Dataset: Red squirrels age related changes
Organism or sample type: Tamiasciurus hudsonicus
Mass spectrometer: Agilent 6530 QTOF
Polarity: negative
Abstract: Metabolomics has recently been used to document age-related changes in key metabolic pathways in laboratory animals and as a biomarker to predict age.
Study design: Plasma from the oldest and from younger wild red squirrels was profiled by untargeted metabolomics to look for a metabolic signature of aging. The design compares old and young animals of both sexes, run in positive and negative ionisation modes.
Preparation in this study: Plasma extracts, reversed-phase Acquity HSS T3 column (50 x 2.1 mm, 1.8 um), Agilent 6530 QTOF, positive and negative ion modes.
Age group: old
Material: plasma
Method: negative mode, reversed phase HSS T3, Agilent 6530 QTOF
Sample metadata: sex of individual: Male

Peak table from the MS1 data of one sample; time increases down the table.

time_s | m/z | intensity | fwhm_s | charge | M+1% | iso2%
165 | 178.977 | 2.2e3 | 61 | - | - | -
165 | 430.155 | 1.9e3 | 11 | 1 | 33 | 45
166 | 257.819 | 2.7e3 | 52 | - | - | -
167 | 225.058 | 1.5e3 | 6 | - | - | -
169 | 279.057 | 2.2e3 | 6 | - | - | -
169 | 171.065 | 1.7e3 | 5 | - | - | -
170 | 277.059 | 6.0e3 | 7 | - | - | -
170 | 279.060 | 2.4e3 | 4 | - | - | -
170 | 164.942 | 1.8e3 | 6 | - | - | -
170 | 241.081 | 1.7e3 | 6 | - | - | -
170 | 287.088 | 5.1e3 | 6 | 1 | 13 | -
171 | 236.096 | 1.6e3 | 9 | - | - | -
172 | 87.046 | 1.8e3 | 4 | - | - | -
173 | 164.836 | 2.7e3 | 29 | - | - | -
173 | 164.939 | 1.9e3 | 7 | - | - | -
174 | 223.028 | 5.1e3 | 4 | 1 | 10 | -
174 | 291.015 | 4.6e3 | 5 | 1 | 13 | -
174 | 280.987 | 3.2e3 | 4 | - | - | -
174 | 259.005 | 3.2e3 | 4 | - | - | -
174 | 73.030 | 3.0e3 | 8 | - | - | -
174 | 131.035 | 2.7e3 | 6 | - | - | -
174 | 447.065 | 1.7e3 | 3 | - | - | -
174 | 348.903 | 1.6e3 | 5 | - | - | -
174 | 261.003 | 1.5e3 | 5 | - | - | -
174 | 160.842 | 9.3e3 | 32 | - | - | -
176 | 225.064 | 1.6e3 | 11 | - | - | -
177 | 190.927 | 1.6e3 | 61 | - | - | -
178 | 145.051 | 2.8e3 | 18 | - | - | -
181 | 161.077 | 1.6e3 | 9 | - | - | -
183 | 175.011 | 2.4e3 | 14 | - | - | -
183 | 118.059 | 1.5e3 | 12 | - | - | -
184 | 634.292 | 1.7e3 | 4 | 1 | 41 | -
185 | 130.087 | 1.5e3 | 11 | - | - | -
186 | 185.043 | 4.1e3 | 11 | - | - | -
186 | 87.046 | 1.8e3 | 7 | - | - | -
188 | 172.991 | 8.9e3 | 6 | 1 | 10 | -
188 | 164.936 | 1.6e3 | 32 | - | - | -
191 | 180.973 | 1.8e3 | 58 | - | - | -
193 | 217.020 | 2.3e3 | 15 | - | - | -
193 | 207.836 | 2.0e3 | 54 | - | - | -
193 | 180.016 | 1.8e3 | 10 | - | - | -
197 | 286.091 | 3.7e3 | 5 | - | - | -
200 | 174.956 | 5.2e3 | 60 | - | - | -
203 | 254.080 | 6.5e3 | 5 | 1 | 11 | 40
203 | 276.062 | 3.0e3 | 11 | - | - | -
203 | 286.090 | 5.3e3 | 11 | 1 | 18 | -
203 | 437.214 | 1.9e3 | 4 | - | - | -
206 | 212.002 | 4.6e3 | 7 | 1 | 12 | -
207 | 176.038 | 2.4e3 | 6 | - | - | -
207 | 212.052 | 2.2e3 | 4 | - | - | -
208 | 205.839 | 2.1e3 | 28 | - | - | -
208 | 140.986 | 2.8e3 | 60 | - | - | -
211 | 175.013 | 3.3e3 | 9 | - | - | -
212 | 185.043 | 4.8e3 | 9 | - | - | -
212 | 257.100 | 1.9e3 | 7 | - | - | -
215 | 167.033 | 2.2e3 | 6 | - | - | -
216 | 213.039 | 2.1e3 | 8 | - | - | -
217 | 343.127 | 3.6e3 | 4 | 1 | 17 | 41
217 | 289.095 | 2.1e3 | 3 | - | - | -
217 | 254.119 | 1.7e3 | 3 | - | - | -
218 | 274.050 | 1.8e3 | 3 | - | - | -
218 | 212.002 | 3.6e3 | 6 | - | - | -
218 | 264.043 | 1.7e3 | 9 | - | - | -
219 | 217.023 | 2.9e3 | 7 | 1 | 15 | -
219 | 487.112 | 2.8e3 | 7 | - | - | -
219 | 221.093 | 4.4e3 | 6 | 1 | 18 | -
219 | 491.122 | 2.8e3 | 6 | - | - | -
220 | 116.052 | 2.1e3 | 5 | - | - | -
220 | 301.066 | 1.8e3 | 9 | - | - | -
220 | 497.069 | 1.7e3 | 7 | 1 | 38 | -
220 | 839.310 | 3.5e3 | 6 | 1 | 59 | -
220 | 870.258 | 3.3e3 | 6 | 1 | 54 | 67
220 | 249.087 | 2.7e3 | 7 | 1 | 26 | 40
220 | 665.180 | 2.0e3 | 6 | 1 | 37 | 82
220 | 189.076 | 1.5e3 | 7 | - | - | -
221 | 841.307 | 5.2e3 | 6 | 1 | 52 | 56
221 | 655.225 | 4.4e3 | 6 | 1 | 44 | 79
221 | 371.122 | 3.1e3 | 7 | 1 | 22 | 34
221 | 649.208 | 2.7e3 | 5 | 1 | 45 | 98
221 | 497.138 | 2.5e3 | 8 | - | - | -
221 | 868.264 | 2.5e3 | 6 | 1 | 65 | -
221 | 207.076 | 2.3e3 | 3 | - | - | -
221 | 523.142 | 1.6e3 | 8 | 1 | 35 | 69
221 | 433.146 | 4.4e3 | 6 | 1 | 28 | -
221 | 299.071 | 4.4e3 | 9 | 1 | 30 | -
221 | 243.052 | 4.2e3 | 7 | 1 | 17 | -
221 | 489.109 | 2.6e3 | 9 | 1 | 33 | -
221 | 191.020 | 1.8e3 | 6 | - | - | -
221 | 659.217 | 1.6e3 | 6 | 1 | 37 | -
222 | 273.065 | 6.1e3 | 10 | - | - | -
222 | 702.147 | 1.6e3 | 7 | 1 | 39 | 47
222 | 144.067 | 1.6e3 | 5 | - | - | -
223 | 253.061 | 4.2e3 | 6 | - | - | -
223 | 272.073 | 2.9e3 | 10 | - | - | -
223 | 333.040 | 2.4e3 | 10 | 1 | 23 | 34
224 | 339.058 | 2.5e3 | 12 | 1 | 16 | -
224 | 389.121 | 2.0e3 | 4 | - | - | -
224 | 288.061 | 1.6e3 | 4 | - | - | -
224 | 217.030 | 2.0e3 | 10 | - | - | -
225 | 382.101 | 2.2e3 | 5 | - | - | -
226 | 197.024 | 1.9e3 | 13 | - | - | -
227 | 215.032 | 3.8e3 | 21 | - | - | -
235 | 249.038 | 2.7e3 | 5 | - | - | -
236 | 400.162 | 1.6e3 | 4 | - | - | -
237 | 264.109 | 4.2e3 | 4 | - | - | -
237 | 473.194 | 2.4e3 | 4 | - | - | -
238 | 281.100 | 3.4e3 | 6 | - | - | -
238 | 131.071 | 2.0e3 | 7 | - | - | -
239 | 203.002 | 2.1e3 | 7 | - | - | -
242 | 156.066 | 5.9e3 | 7 | - | - | -
242 | 164.930 | 1.7e3 | 4 | - | - | -
246 | 307.043 | 2.7e3 | 12 | - | - | -
246 | 196.011 | 3.6e3 | 6 | - | - | -
247 | 197.022 | 1.7e3 | 22 | - | - | -
249 | 137.024 | 3.4e3 | 6 | - | - | -
251 | 190.053 | 4.7e3 | 9 | - | - | -
251 | 456.209 | 2.7e3 | 4 | 1 | 20 | -
252 | 245.129 | 3.0e3 | 5 | - | - | -
252 | 186.055 | 2.9e3 | 6 | - | - | -
252 | 164.931 | 1.7e3 | 21 | - | - | -
254 | 190.928 | 1.6e3 | 66 | - | - | -
257 | 227.103 | 1.8e3 | 6 | - | - | -
257 | 247.028 | 1.5e3 | 8 | - | - | -
257 | 131.071 | 1.4e3 | 6 | - | - | -
259 | 222.076 | 4.2e3 | 5 | - | - | -
263 | 158.082 | 3.0e3 | 6 | 1 | 17 | -
266 | 259.002 | 3.8e3 | 2 | - | - | -
266 | 265.031 | 2.0e3 | 11 | - | - | -
267 | 189.012 | 1.8e3 | 10 | - | - | -
267 | 254.929 | 2.0e3 | 8 | - | - | -
267 | 291.893 | 1.7e3 | 7 | - | - | -
267 | 289.898 | 1.5e3 | 8 | - | - | -
268 | 187.014 | 6.1e3 | 10 | - | - | -
268 | 281.101 | 5.3e3 | 7 | 1 | 16 | -
269 | 145.043 | 2.8e3 | 5 | 1 | 14 | -
272 | 205.839 | 2.3e3 | 90 | - | - | -
274 | 207.837 | 2.2e3 | 63 | - | - | -
274 | 332.060 | 2.2e3 | 4 | - | - | -
282 | 259.130 | 3.4e3 | 9 | - | - | -
283 | 131.071 | 1.7e3 | 7 | - | - | -
284 | 244.000 | 1.4e3 | 16 | - | - | -
286 | 250.034 | 2.9e3 | 6 | - | - | -
286 | 182.046 | 8.6e3 | 7 | 1 | 13 | -
287 | 215.033 | 1.8e3 | 17 | - | - | -
291 | 259.013 | 2.1e3 | 3 | - | - | -
291 | 189.012 | 2.1e3 | 11 | - | - | -
292 | 160.842 | 8.2e3 | 13 | 1 | 6 | -
292 | 187.014 | 6.4e3 | 10 | - | - | -
292 | 289.898 | 2.9e3 | 7 | - | - | -
292 | 313.093 | 1.5e3 | 4 | 1 | 30 | -
293 | 281.101 | 7.0e3 | 7 | 1 | 16 | -
293 | 254.928 | 2.3e3 | 8 | - | - | -
293 | 265.031 | 1.7e3 | 11 | - | - | -
293 | 257.819 | 3.5e3 | 18 | - | - | -
293 | 291.895 | 2.5e3 | 8 | - | - | -
293 | 308.111 | 2.4e3 | 3 | - | - | -
293 | 256.928 | 1.8e3 | 5 | - | - | -
294 | 330.096 | 5.5e3 | 7 | - | - | -
295 | 162.839 | 7.4e3 | 12 | 1 | 5 | 34
295 | 357.109 | 2.4e3 | 5 | 1 | 27 | -
295 | 308.114 | 2.0e3 | 6 | - | - | -
295 | 236.009 | 4.3e3 | 8 | - | - | -
295 | 134.061 | 1.6e3 | 7 | - | - | -
295 | 238.007 | 1.6e3 | 6 | - | - | -
296 | 557.260 | 6.9e3 | 4 | 1 | 27 | 8
296 | 246.038 | 6.6e3 | 8 | 1 | 13 | -
296 | 255.822 | 4.1e3 | 13 | - | - | -
296 | 214.028 | 3.5e3 | 8 | - | - | -
296 | 379.091 | 2.0e3 | 5 | 1 | 23 | -
296 | 338.893 | 1.6e3 | 7 | 1 | 23 | 102
296 | 259.816 | 1.5e3 | 13 | - | - | -
303 | 197.034 | 1.6e3 | 2 | - | - | -
304 | 121.029 | 5.5e3 | 5 | 1 | 10 | -
304 | 151.040 | 3.5e3 | 6 | - | - | -
310 | 137.024 | 3.7e3 | 7 | - | - | -
310 | 164.929 | 1.8e3 | 31 | - | - | -
311 | 293.114 | 2.8e3 | 9 | 1 | 16 | -
312 | 273.008 | 1.7e3 | 16 | - | - | -
316 | 215.033 | 1.8e3 | 66 | - | - | -
319 | 197.025 | 1.5e3 | 13 | - | - | -
321 | 259.109 | 5.0e3 | 5 | 1 | 19 | 107
322 | 151.040 | 2.3e3 | 7 | - | - | -
323 | 555.243 | 2.0e3 | 5 | 1 | 28 | -
326 | 230.103 | 1.7e3 | 7 | - | - | -
326 | 197.013 | 3.1e3 | 7 | - | - | -
327 | 266.995 | 3.3e3 | 6 | - | - | -
327 | 262.909 | 3.2e3 | 7 | - | - | -
327 | 264.907 | 2.4e3 | 6 | - | - | -
327 | 201.077 | 1.9e3 | 7 | - | - | -
327 | 263.902 | 1.7e3 | 6 | - | - | -
328 | 194.996 | 1.0e4 | 5 | 1 | 8 | -
328 | 297.064 | 8.6e3 | 5 | 1 | 15 | -
328 | 261.903 | 2.9e3 | 6 | - | - | -
328 | 273.011 | 2.5e3 | 7 | - | - | -
328 | 359.035 | 2.2e3 | 4 | - | - | -
328 | 164.836 | 1.5e3 | 14 | - | - | -
328 | 222.015 | 1.7e3 | 12 | - | - | -
329 | 131.071 | 9.6e3 | 5 | 1 | 8 | -
331 | 203.092 | 2.4e3 | 7 | - | - | -
332 | 163.039 | 2.2e3 | 10 | - | - | -
